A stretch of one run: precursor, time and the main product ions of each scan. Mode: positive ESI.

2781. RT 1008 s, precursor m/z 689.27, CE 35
506.76 197, 509.46 448, 510.11 44, 527.46 999, 591.23 152, 618.13 177, 619.51 149, 627.66 81, 629.13 190, 629.85 41, 634.70 388, 650.97 70, 670.80 81

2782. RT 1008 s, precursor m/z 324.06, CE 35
111.88 102, 268.18 999

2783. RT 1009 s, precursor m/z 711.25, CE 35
192.60 85, 337.51 204, 350.17 157, 367.16 450, 368.14 999, 550.02 109

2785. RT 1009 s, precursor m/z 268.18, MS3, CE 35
212.12 999, 252.12 58

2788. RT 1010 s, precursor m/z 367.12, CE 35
205.08 999

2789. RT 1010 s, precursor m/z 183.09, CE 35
128.96 103, 146.87 542, 164.98 999

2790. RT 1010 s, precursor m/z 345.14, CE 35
147.01 86, 163.00 397, 165.08 60, 182.97 999, 299.17 48, 325.29 101, 327.24 110, 328.30 51, 339.61 51

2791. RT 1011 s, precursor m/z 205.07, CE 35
71.43 352, 100.75 245, 117.98 232, 147.03 427, 149.17 686, 162.89 201, 176.98 459, 184.06 500, 186.55 790, 187.26 999, 188.02 220

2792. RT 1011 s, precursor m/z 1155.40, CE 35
611.12 999

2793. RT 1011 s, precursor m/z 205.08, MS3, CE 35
175.08 999

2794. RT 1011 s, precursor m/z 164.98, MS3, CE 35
128.84 249, 146.95 999

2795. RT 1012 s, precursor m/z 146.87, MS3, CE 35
68.86 999, 128.63 160

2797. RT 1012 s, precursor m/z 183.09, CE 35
128.95 111, 146.93 524, 165.00 999

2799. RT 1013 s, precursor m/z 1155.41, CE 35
727.54 999, 1035.79 187

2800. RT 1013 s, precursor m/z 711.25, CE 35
349.93 170, 367.11 710, 368.21 999, 561.42 159, 565.61 46, 566.80 124

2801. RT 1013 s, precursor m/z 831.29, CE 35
367.16 999, 480.81 60, 487.18 69, 795.12 152, 809.89 123

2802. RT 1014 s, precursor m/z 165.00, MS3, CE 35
128.95 233, 146.92 999

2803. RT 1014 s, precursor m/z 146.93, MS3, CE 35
68.93 787, 81.08 46, 102.88 58, 129.00 999

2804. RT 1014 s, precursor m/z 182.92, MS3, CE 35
146.85 422, 164.79 999

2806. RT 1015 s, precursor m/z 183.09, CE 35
129.01 98, 146.81 476, 165.01 999

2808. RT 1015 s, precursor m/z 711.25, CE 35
188.70 221, 302.07 94, 367.37 999, 435.26 78, 605.33 90, 621.73 73

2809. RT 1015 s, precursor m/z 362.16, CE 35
187.11 42, 215.19 52, 235.28 72, 242.90 69, 265.02 49, 272.16 94, 281.10 111, 303.30 81, 344.29 523, 344.94 999, 345.91 41

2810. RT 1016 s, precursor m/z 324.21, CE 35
268.15 999

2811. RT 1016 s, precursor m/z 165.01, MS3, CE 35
128.94 198, 146.90 999

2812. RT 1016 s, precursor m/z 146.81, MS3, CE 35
68.91 999, 110.80 183, 128.98 262

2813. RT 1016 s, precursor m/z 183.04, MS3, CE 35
119.64 278, 129.04 92, 146.84 68, 164.99 999

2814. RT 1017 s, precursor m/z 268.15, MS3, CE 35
212.11 999, 252.22 47

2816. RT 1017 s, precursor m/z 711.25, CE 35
198.13 113, 367.19 999, 459.91 41, 693.82 114

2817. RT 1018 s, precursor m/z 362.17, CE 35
146.89 63, 182.95 148, 215.06 69, 228.95 145, 264.01 71, 270.73 41, 280.13 53, 321.04 46, 331.10 70, 334.00 47, 344.30 459, 344.99 999, 352.69 117

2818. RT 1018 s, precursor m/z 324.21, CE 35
111.90 45, 268.12 999

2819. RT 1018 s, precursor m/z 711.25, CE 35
350.05 282, 367.30 999, 368.21 563, 535.92 41, 545.62 56, 549.88 139, 592.35 103, 668.53 454, 702.83 274

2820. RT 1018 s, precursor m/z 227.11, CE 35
109.93 56, 113.92 138, 137.91 92, 156.07 69, 180.10 147, 209.09 284, 210.06 999

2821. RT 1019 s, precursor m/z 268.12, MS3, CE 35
212.12 999, 252.15 55

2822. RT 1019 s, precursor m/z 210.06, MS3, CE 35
109.97 257, 137.93 66, 164.00 665, 192.07 999

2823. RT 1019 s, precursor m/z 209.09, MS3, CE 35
160.96 45, 180.05 999, 181.05 208, 192.04 278

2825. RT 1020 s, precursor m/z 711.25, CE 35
306.12 198, 367.34 999, 671.80 188, 693.26 64

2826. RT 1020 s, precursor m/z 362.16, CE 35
126.83 48, 179.14 93, 183.08 66, 185.43 81, 214.83 184, 226.12 89, 229.38 94, 250.89 44, 263.83 81, 326.63 89, 338.79 115, 341.07 55, 344.90 999

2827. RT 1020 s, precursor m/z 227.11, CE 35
109.93 72, 114.04 186, 137.89 69, 156.03 62, 180.00 99, 209.03 360, 210.11 999

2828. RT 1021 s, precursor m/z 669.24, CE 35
210.05 145, 345.09 64, 457.56 141, 471.57 94, 486.60 75, 500.11 63, 506.87 311, 529.46 999, 551.37 534, 558.78 68, 637.04 79

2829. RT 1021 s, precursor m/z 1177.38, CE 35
509.16 108, 651.51 49, 671.38 361, 691.37 415, 833.52 69, 853.41 921, 995.40 464, 1015.39 999, 1067.49 150

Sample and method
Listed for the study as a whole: food metagenome, blank sample
Acquired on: LTQ-FT (Thermo Fisher Scientific)
Sample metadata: food: Pork hum; organism: food metagenome
Dataset: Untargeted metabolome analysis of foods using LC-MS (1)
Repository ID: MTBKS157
